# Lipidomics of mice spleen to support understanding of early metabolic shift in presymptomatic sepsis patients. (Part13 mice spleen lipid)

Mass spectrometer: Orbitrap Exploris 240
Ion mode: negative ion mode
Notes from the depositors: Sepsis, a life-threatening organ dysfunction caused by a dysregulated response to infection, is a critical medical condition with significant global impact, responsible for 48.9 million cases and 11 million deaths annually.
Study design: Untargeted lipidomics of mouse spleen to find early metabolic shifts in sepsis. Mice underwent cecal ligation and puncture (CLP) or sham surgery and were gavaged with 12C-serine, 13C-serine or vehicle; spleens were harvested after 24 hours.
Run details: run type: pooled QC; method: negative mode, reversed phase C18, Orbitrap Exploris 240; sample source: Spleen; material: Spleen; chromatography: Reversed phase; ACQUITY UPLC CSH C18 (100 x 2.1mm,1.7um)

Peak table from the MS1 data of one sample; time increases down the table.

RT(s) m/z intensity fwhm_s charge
286 201.302 6.1e5 5 -
286 848.207 5.9e5 7 -
287 203.074 1.9e6 4 -
287 877.158 1.9e6 13 -
287 581.140 1.5e6 5 1
287 507.121 1.1e6 5 1
287 931.075 1.0e6 6 1
287 901.081 9.9e5 6 -
287 201.071 9.6e5 5 -
287 201.052 8.5e5 5 -
287 918.032 8.0e5 12 1
287 200.802 8.0e5 5 -
287 872.186 7.9e5 6 -
287 886.119 7.4e5 7 -
287 944.065 7.1e5 6 -
287 391.091 4.7e5 6 -
287 917.077 4.3e5 8 -
288 783.188 1.3e6 5 1
288 903.078 9.8e5 5 -
288 910.076 8.8e5 5 1
288 909.076 8.7e5 5 -
288 871.183 6.4e5 8 -
288 907.063 4.9e5 13 -
288 506.124 4.8e5 5 -
288 729.178 6.1e5 16 -
289 886.052 2.5e6 23 -
290 669.120 8.3e5 5 1
290 759.152 6.6e5 3 -
290 713.146 6.5e5 3 1
290 581.068 3.7e5 3 -
290 847.087 3.8e5 3 -
291 654.302 1.0e6 5 1
291 942.070 4.0e5 9 -
291 715.123 3.6e5 5 -
291 716.126 3.2e5 3 1
292 893.155 1.5e6 5 -
292 902.116 1.3e6 14 1
292 939.160 4.9e5 4 1
292 906.063 3.2e5 15 -
292 883.056 2.6e6 23 -
292 894.155 1.4e6 5 1
292 941.152 5.6e5 6 -
292 945.067 2.4e5 4 -
293 819.517 1.5e6 6 1
293 695.129 5.3e5 5 1
296 909.114 1.1e6 6 -
296 787.148 5.4e5 6 -
296 791.239 3.9e5 5 -
296 919.166 3.8e5 6 1
296 974.020 3.6e5 5 1
296 201.071 3.6e5 4 -
296 965.991 2.9e5 6 1
296 924.037 1.7e6 6 -
296 581.049 1.1e6 5 1
296 955.096 4.4e5 3 1
296 816.144 3.2e5 5 -
296 445.084 3.0e5 11 -
296 599.061 2.5e5 5 -
297 699.094 2.3e6 5 1
297 926.035 1.7e6 6 1
297 653.088 9.8e5 6 -
297 717.105 8.4e5 5 1
297 654.088 8.2e5 5 1
297 203.074 4.6e5 5 -
297 872.065 3.4e5 4 1
297 930.061 3.3e5 6 -
297 815.140 3.1e5 5 -
297 570.846 2.5e5 12 -
297 857.131 2.0e6 6 1
297 925.037 1.7e6 6 -
297 806.135 1.3e6 5 1
297 877.112 1.3e6 5 1
297 903.979 7.7e5 5 1
297 934.068 7.7e5 6 1
297 871.007 5.9e5 6 -
297 788.146 5.6e5 5 -
297 879.039 4.7e5 6 1
297 869.010 4.7e5 6 1
297 910.111 3.6e5 5 -
297 730.087 3.3e5 7 -
297 963.991 3.3e5 6 1
297 1489.286 2.8e5 5 -
297 719.147 2.8e5 6 -
297 948.119 2.8e5 5 -
297 912.018 2.8e5 5 -
298 905.978 1.3e6 5 1
298 849.111 1.2e6 5 1
298 845.532 8.9e5 5 1
298 799.140 6.0e5 10 -
298 872.009 5.6e5 5 1
298 938.090 5.1e5 6 1
298 655.066 4.1e5 5 -
298 819.144 3.9e5 3 -
298 729.087 3.2e5 6 -
298 521.082 2.8e5 4 -
299 818.066 3.5e5 7 -
299 656.068 2.9e5 4 1
299 699.185 4.9e5 5 1
301 794.171 5.1e5 5 -
302 793.170 5.3e5 4 -
